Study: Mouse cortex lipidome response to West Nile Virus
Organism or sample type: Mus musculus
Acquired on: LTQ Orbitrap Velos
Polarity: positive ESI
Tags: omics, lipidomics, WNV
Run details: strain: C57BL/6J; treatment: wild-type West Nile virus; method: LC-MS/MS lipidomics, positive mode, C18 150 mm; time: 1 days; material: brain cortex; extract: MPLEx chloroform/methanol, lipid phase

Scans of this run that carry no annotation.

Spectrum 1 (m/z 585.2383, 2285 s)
Product m/z|Intensity
211.0566|22
339.9452|15
568.1154|100

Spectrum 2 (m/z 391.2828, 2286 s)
Product m/z|Intensity
71.0837|7
105.0834|7
113.0311|26
148.9492|87
166.9517|23
222.0247|5
251.0358|7
261.1279|16
279.0914|91
331.2276|5
355.2859|5
373.2247|13
374.1980|9
391.2882|100

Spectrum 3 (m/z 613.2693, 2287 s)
Product m/z|Intensity
173.0019|57
293.8283|22
311.1189|13
319.1761|18
348.0455|21
395.3450|42
463.2709|100
472.4679|61
528.9454|52
555.0950|42
568.7827|89
595.7012|65

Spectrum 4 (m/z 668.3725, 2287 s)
Product m/z|Intensity
264.2670|3
272.2079|3
279.1141|3
335.1766|4
337.1820|3
350.3026|2
510.1868|11
511.1912|14
566.2495|6
567.2521|18
570.5047|3
603.4741|2
622.3122|11
623.3152|100

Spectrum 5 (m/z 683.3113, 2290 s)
Product m/z|Intensity
95.0852|40
126.0284|40
127.0096|37
179.0029|36
190.1499|42
208.7573|41
265.7556|46
298.1454|38
463.1762|39
582.2509|100
611.9824|44
622.4406|42
633.2026|42
653.2145|75

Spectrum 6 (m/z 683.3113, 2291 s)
Product m/z|Intensity
325.3613|36
437.2837|69
502.5836|35
512.9678|37
562.5948|57
563.5700|36
598.3441|36
625.7289|35
637.5425|39
638.4060|39
640.4071|33
650.5945|42
664.4523|55
665.4073|100

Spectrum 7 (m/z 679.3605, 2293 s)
Product m/z|Intensity
451.4560|52
543.4436|47
583.3929|35
587.8517|39
591.5409|38
594.0186|100
605.3766|37
620.4501|56
635.4849|67
636.1895|75
644.5522|45
647.4803|60
661.8612|34
662.5696|92

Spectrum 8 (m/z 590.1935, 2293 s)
Product m/z|Intensity
133.0854|11
135.1633|4
141.0345|4
181.8205|3
226.0627|4
291.2309|6
303.2701|3
439.9973|4
440.0491|3
590.1932|100

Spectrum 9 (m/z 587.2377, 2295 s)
Product m/z|Intensity
211.1267|14
212.1247|6
213.1312|5
339.9992|3
341.0741|4
341.9487|9
568.0500|2
569.3089|32
570.1868|100

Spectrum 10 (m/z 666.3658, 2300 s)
Product m/z|Intensity
215.1425|3
223.0515|4
271.2052|7
279.1140|9
335.1762|11
433.1530|6
453.1209|10
509.1844|42
565.2466|14
621.3092|100

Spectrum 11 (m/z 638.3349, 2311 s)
Product m/z|Intensity
357.2914|3
525.1749|4
578.6866|3
579.7600|2
581.1959|6
582.2226|100
583.0973|4
620.6540|2

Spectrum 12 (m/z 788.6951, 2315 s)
Product m/z|Intensity
184.0777|5
392.3244|3
431.4479|3
435.3762|100
505.2258|3
603.4697|11
629.6409|3
647.5365|19
690.6693|2
712.6685|11
729.4940|3
730.1840|3
745.4800|7
770.4995|13

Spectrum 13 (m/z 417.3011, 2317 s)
Product m/z|Intensity
170.0099|9
205.9639|21
212.2419|3
214.2370|3
278.2305|3
334.2024|50
399.2933|3
400.2685|100
401.2013|4

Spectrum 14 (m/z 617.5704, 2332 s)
Product m/z|Intensity
279.1895|10
327.2052|12
335.3573|15
447.3914|12
455.0150|11
515.4021|11
529.3798|13
531.8742|11
534.2867|10
559.5303|100
563.6229|13
581.4413|17
599.4056|18
600.4813|13

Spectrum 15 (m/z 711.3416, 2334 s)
Product m/z|Intensity
95.0864|4
129.9364|4
222.0033|4
247.2865|4
252.2670|8
264.2678|100
265.2710|21
267.1136|8
268.9171|4
282.2784|10
294.2916|5
494.7558|5
554.3366|4

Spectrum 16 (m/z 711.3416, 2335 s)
Product m/z|Intensity
264.2871|62
445.1434|18
494.4851|11
530.6906|100
531.6672|32
548.5612|24
549.5577|27
607.4132|14
612.6112|30
613.5864|29
639.3641|14
665.5175|23
666.5836|14
693.3379|17

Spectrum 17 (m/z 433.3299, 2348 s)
Product m/z|Intensity
98.9840|100
208.0694|4
208.9525|20
210.9496|27
212.9466|4
320.9183|4
322.9154|4
350.2408|7
416.2881|7

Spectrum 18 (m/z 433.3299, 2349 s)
Product m/z|Intensity
127.0821|3
208.0610|3
208.9689|11
210.9092|10
275.0925|5
289.1920|4
293.1807|5
307.2339|6
318.8930|14
320.8971|100
322.8912|80
323.8622|4
350.3562|5
416.2368|18

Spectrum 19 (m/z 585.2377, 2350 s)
Product m/z|Intensity
194.9910|2
211.1624|16
339.9814|14
341.3405|4
385.0534|2
441.5146|3
521.4368|9
522.4986|4
527.4149|4
539.5339|3
540.5590|5
566.3630|4
567.5546|37
568.2263|100

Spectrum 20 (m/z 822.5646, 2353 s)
Product m/z|Intensity
104.1070|3
124.9999|3
184.0730|100
639.4916|12
663.4933|3
681.5058|16
763.4880|2
779.4752|2

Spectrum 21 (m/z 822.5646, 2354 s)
Product m/z|Intensity
183.9863|9
554.1993|4
681.5012|21
699.6440|8
761.5204|3
763.4386|27
779.5083|23
786.6378|5
804.6110|100
805.6177|2

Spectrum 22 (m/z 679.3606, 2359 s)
Product m/z|Intensity
353.4102|11
396.2854|13
431.3219|11
490.3411|11
533.3448|12
575.1239|16
593.0428|13
594.6686|29
616.1141|11
619.0004|19
635.1001|26
660.9683|13
661.6810|100
662.6680|28

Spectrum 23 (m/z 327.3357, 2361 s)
Product m/z|Intensity
95.0851|4
97.1018|4
98.9840|100
128.9528|5
153.0697|15
162.8240|4
164.9195|10
171.0803|7
174.9924|10
215.0686|5
229.0990|11
233.0356|23
251.0462|13
262.9810|3

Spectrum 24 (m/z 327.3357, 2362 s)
Product m/z|Intensity
175.0072|7
197.1478|5
217.1400|3
239.2351|3
250.9647|100
253.0462|6
263.3199|6
267.0209|8
268.2043|4
279.0390|3
281.2554|23
283.3022|4
309.1643|20
310.2362|11

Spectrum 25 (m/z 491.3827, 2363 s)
Product m/z|Intensity
392.2370|2
403.2126|3
407.0900|2
419.2954|2
427.3485|1
428.1945|2
431.2401|2
433.1678|3
449.1005|1
455.4091|2
456.1990|2
473.4483|21
474.3270|4
491.3772|100

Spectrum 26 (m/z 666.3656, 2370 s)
Product m/z|Intensity
215.1420|3
223.0509|5
271.2049|8
279.1134|10
335.1757|10
433.1523|5
453.1207|9
509.1839|37
565.2458|12
621.3087|100

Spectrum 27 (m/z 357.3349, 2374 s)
Product m/z|Intensity
106.9089|4
115.0388|68
115.1082|4
118.0744|4
128.9537|14
164.9573|7
166.9564|9
241.8115|15
268.9955|10
285.0087|27
286.0105|21
287.0063|100
288.0064|11
299.8670|11

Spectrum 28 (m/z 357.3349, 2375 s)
Product m/z|Intensity
115.0870|15
132.9503|19
227.2087|14
245.2052|87
251.0655|13
269.0181|88
269.9780|12
283.2120|11
297.1010|13
312.2336|11
321.3885|21
323.2829|11
339.2034|100
340.1186|21

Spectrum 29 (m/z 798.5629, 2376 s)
Product m/z|Intensity
129.0538|13
138.1247|3
175.1638|3
184.0728|100
294.3141|11
315.1922|4
316.7903|3
319.2057|3
386.4159|3
392.2960|4
406.3645|3
577.1672|3
615.4918|19
657.5247|3

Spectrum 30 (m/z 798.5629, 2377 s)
Product m/z|Intensity
184.0581|4
532.3599|5
626.5200|3
639.7101|5
655.7150|3
657.6527|9
738.5557|4
739.6350|49
740.5881|5
754.4698|6
755.5791|9
766.3033|5
780.5033|100
781.4775|4

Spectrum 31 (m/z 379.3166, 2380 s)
Product m/z|Intensity
111.1518|6
196.1709|8
215.2565|9
241.1732|6
273.0576|10
291.2946|5
293.3427|9
293.9885|18
321.2087|9
334.9472|12
343.3681|12
361.3326|100
362.2635|13
368.0309|6

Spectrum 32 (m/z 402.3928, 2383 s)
Product m/z|Intensity
90.0744|11
97.9552|10
103.0792|12
118.0415|95
128.9532|37
135.0384|30
283.2625|100
290.7739|12
347.1346|17
384.3334|37

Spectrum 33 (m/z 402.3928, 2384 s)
Product m/z|Intensity
117.9679|24
248.2534|14
283.3337|68
316.9277|18
330.3667|63
339.2948|14
341.7905|42
347.1866|18
358.1727|15
360.6813|18
366.2632|43
367.3921|23
384.3534|100
385.1891|35

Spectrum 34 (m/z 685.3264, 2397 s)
Product m/z|Intensity
341.9795|6
355.0697|11
356.1228|15
360.0352|5
429.1049|47
430.0421|100
600.0222|4
629.7413|3
631.0322|3
640.7499|4
641.4482|5
658.4114|4
667.4503|19
668.5604|3

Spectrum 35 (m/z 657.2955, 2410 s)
Product m/z|Intensity
274.2091|25
292.1044|50
366.1559|24
451.3760|17
454.5469|15
559.6263|23
572.0642|31
593.3134|17
599.1979|16
612.8640|25
622.2835|100
638.6158|13
639.3939|29
640.4251|95

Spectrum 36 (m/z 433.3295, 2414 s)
Product m/z|Intensity
85.0862|41
99.1040|17
127.0576|74
141.0473|80
208.9496|7
210.9627|7
275.1384|100
289.0551|88
293.1201|52
307.1417|45
318.9919|11
320.8797|76
322.9554|59
416.3640|18

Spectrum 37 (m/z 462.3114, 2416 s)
Product m/z|Intensity
125.0197|3
179.0575|5
206.9730|12
220.0290|29
236.2483|6
254.2208|38
256.2179|100
444.2730|41
445.2593|6
462.3099|28

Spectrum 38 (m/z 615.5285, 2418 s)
Product m/z|Intensity
324.8372|25
330.9988|23
357.1591|38
358.1017|34
359.1021|52
397.3503|42
515.5847|23
530.1052|68
544.9617|41
557.2286|75
558.3145|48
559.2535|30
597.4521|59
598.5192|100

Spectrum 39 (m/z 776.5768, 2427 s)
Product m/z|Intensity
184.0831|19
635.6074|4
678.6913|2
691.7279|2
715.4562|2
733.6475|5
758.6372|100
759.3777|2

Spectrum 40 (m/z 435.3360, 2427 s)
Product m/z|Intensity
98.9840|100
128.9529|3
154.1221|7
171.1487|10
208.9524|7
210.9495|19
212.9465|7
322.9167|2

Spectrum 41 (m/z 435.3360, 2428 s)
Product m/z|Intensity
127.0742|5
210.9243|9
276.1820|6
277.1385|8
290.2442|6
291.1422|8
294.1151|5
320.8940|33
322.2390|10
322.8537|100
323.8685|13
324.9322|37
417.3847|19
418.3860|13

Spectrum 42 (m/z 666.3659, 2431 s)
Product m/z|Intensity
215.1425|4
223.0511|4
271.2049|6
279.1136|12
335.1760|9
433.1523|6
453.1211|9
509.1840|40
565.2461|12
621.3088|100

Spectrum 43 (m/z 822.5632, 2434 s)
Product m/z|Intensity
183.9660|15
496.3936|7
604.3820|3
681.5419|7
724.5903|3
735.5056|2
763.5365|9
779.4282|6
804.5707|100
805.4325|3

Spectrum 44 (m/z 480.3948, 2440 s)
Product m/z|Intensity
106.8518|1
111.8522|1
128.9530|3
156.1382|2
174.1485|34
175.1522|3
196.1298|2
206.8283|1
268.2682|1
322.6858|1
339.2874|1
480.4009|100

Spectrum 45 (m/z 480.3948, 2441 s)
Product m/z|Intensity
434.3461|15
435.2902|100
435.9158|3
462.2619|5
463.2148|2

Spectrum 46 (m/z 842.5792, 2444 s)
Product m/z|Intensity
168.1543|6
184.0727|100
205.0820|6
207.9976|12
275.7785|6
453.2644|6
510.0293|6
517.1450|6
649.5225|6
653.9032|6
654.4492|8
703.1078|6
779.9968|6
784.4924|8

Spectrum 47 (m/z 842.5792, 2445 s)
Product m/z|Intensity
635.7341|12
657.6835|25
662.4116|35
670.5593|29
701.5667|16
702.5044|47
755.4949|26
757.6766|44
783.6782|58
784.5729|56
799.5698|12
824.5956|61
825.6055|14
842.5897|100

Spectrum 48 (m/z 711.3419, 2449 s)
Product m/z|Intensity
337.2566|5
590.5467|2
591.5306|2
612.5327|3
613.5281|3
626.3404|11
692.7139|7
694.2559|100

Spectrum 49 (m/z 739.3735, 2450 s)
Product m/z|Intensity
314.1537|9
341.3964|20
364.2930|13
375.2248|61
376.3173|25
597.5626|70
598.5038|100
653.7699|14
679.4176|15
682.4996|18
693.5957|18
694.3544|31
720.7546|24
721.5884|25

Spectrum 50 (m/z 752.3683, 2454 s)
Product m/z|Intensity
184.0349|92
347.2537|19
392.2928|22
448.2579|20
473.3692|49
567.9240|19
605.4130|27
610.5010|100
653.6119|88
654.7657|27
666.8918|22
733.6174|46
734.5437|31
735.6012|25

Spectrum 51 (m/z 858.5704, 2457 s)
Product m/z|Intensity
95.0848|3
110.0205|4
120.9657|16
184.0729|11
207.9974|100
468.1601|2
487.2276|2
651.5327|17
673.5142|35
771.4869|5

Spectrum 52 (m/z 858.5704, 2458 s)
Product m/z|Intensity
207.8896|8
651.5367|13
673.5635|100
691.5045|3
760.5651|14
771.4861|46
772.1694|2
799.6027|3
840.6584|5

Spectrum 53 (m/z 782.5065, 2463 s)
Product m/z|Intensity
184.0728|19
219.1736|100
260.1637|47
303.1692|21
346.1750|29

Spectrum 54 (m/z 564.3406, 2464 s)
Product m/z|Intensity
219.1736|100
260.1636|32
346.1750|28

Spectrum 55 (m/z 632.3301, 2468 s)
Product m/z|Intensity
194.0500|27
400.2233|25
402.4514|23
447.5162|47
465.2197|24
520.2092|24
545.3224|29
546.9295|73
561.7814|57
576.2935|100
600.6121|69
613.5035|28
614.5038|88
615.6395|39

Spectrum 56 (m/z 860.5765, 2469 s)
Product m/z|Intensity
219.1842|6
673.5427|9
674.5381|12
675.6346|100
692.3921|8
762.5857|14
773.5773|54
774.2283|5
775.0526|7
800.6735|5
801.8820|5
817.6276|13
842.5963|16
851.5813|5

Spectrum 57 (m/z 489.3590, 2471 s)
Product m/z|Intensity
206.0266|5
208.0420|7
294.2983|2
350.3623|37
351.4031|3
388.2997|8
406.3117|25
407.2521|2
471.3984|62
472.3660|100
473.4378|19
489.3639|31

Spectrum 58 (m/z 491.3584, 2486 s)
Product m/z|Intensity
208.0083|5
210.0140|5
294.2693|2
350.3359|27
351.3221|8
352.3486|2
389.3100|2
390.2580|8
407.2720|5
408.2638|21
472.3795|27
473.3545|100
474.3300|83
491.3531|30

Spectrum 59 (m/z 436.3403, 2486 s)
Product m/z|Intensity
98.9840|100
106.8546|4
128.9532|7
149.0232|25
154.1223|18
155.1264|8
171.1481|18
172.1689|9
199.1298|5
210.1444|5
210.9491|8
212.9482|9
251.0460|11
338.8642|5

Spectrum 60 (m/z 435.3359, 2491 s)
Product m/z|Intensity
98.9840|100
128.9531|3
149.0228|2
150.0264|3
154.1223|10
171.1485|11
208.9523|5
210.9497|13
212.9465|5
